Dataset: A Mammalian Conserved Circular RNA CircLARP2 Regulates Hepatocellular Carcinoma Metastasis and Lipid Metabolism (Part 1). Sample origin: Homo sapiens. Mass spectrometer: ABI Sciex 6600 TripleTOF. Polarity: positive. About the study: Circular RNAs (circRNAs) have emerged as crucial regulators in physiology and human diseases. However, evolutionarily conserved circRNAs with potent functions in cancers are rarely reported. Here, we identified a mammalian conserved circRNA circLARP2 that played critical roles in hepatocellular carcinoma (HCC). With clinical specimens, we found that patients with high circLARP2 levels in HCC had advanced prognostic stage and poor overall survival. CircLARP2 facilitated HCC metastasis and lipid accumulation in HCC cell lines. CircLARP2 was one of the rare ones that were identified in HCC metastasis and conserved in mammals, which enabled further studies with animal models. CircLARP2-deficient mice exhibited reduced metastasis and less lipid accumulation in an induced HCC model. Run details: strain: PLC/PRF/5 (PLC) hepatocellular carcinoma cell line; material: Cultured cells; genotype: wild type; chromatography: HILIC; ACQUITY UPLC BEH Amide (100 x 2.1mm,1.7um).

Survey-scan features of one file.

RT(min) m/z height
18.92 301.2885 2.2e6
18.92 794.7735 2.1e6
18.94 799.7280 4.4e6
18.94 1032.9860 2.6e6
18.94 1002.9779 2.4e6
18.94 1536.4347 1.4e6
18.95 703.6948 6.0e6
18.95 1099.0351 4.5e6
18.97 976.9617 6.3e6
18.97 565.5548 2.7e6
18.97 981.9169 2.3e6
18.99 677.6795 1.0e7
18.99 1073.0192 9.3e6
18.99 1331.2487 8.5e6
18.99 950.9463 4.9e6
18.99 1032.9669 4.7e6
18.99 733.6844 3.8e6
18.99 955.9014 2.7e6
19.01 1047.0034 7.2e6
19.01 649.5909 6.4e6
19.03 623.5754 2.6e6
19.03 1020.9871 1.8e6
19.03 1006.9505 1.6e6
19.06 813.7448 3.1e6
19.08 1573.5308 1.8e6
19.08 808.7893 1.7e6
19.10 1127.0665 1.5e6
19.12 1547.5152 8.1e6
19.12 1552.4694 3.2e6
19.12 787.7288 2.9e6
19.12 782.7737 2.9e6
19.13 1101.0508 5.1e6
19.15 705.7109 2.6e6
19.15 383.3667 1.6e6
19.15 978.9780 1.5e6
19.17 1399.3119 6.8e6
19.17 1075.0350 4.2e6
19.17 1060.9983 1.9e6
19.29 1103.0678 1.9e6
19.38 1101.0090 3.9e6
19.38 1105.9647 1.4e6
20.66 228.1047 1.5e6
21.14 216.9224 1.4e6
21.21 295.9562 1.4e6
21.25 760.5837 2.2e7
21.25 786.5994 1.2e7
21.25 226.9511 8.5e6
21.25 788.6141 7.2e6
21.25 813.6828 6.1e6
21.25 746.6042 6.0e6
21.25 815.6981 5.6e6
21.25 430.9132 4.2e6
21.25 732.5528 2.8e6
21.25 876.8002 2.7e6
21.25 758.5685 2.5e6
21.25 902.8157 1.6e6
21.25 782.5665 1.5e6
21.25 634.8751 1.5e6
21.25 746.5672 1.5e6
21.26 362.9258 2.6e6
21.26 498.9006 2.2e6
21.26 566.8880 1.7e6
21.26 770.8496 1.5e6
21.26 702.8625 1.5e6
21.82 550.8741 1.8e6
21.82 541.9460 1.4e6
21.84 573.8993 2.8e6
21.89 379.0131 1.9e6
21.89 465.8660 1.4e6
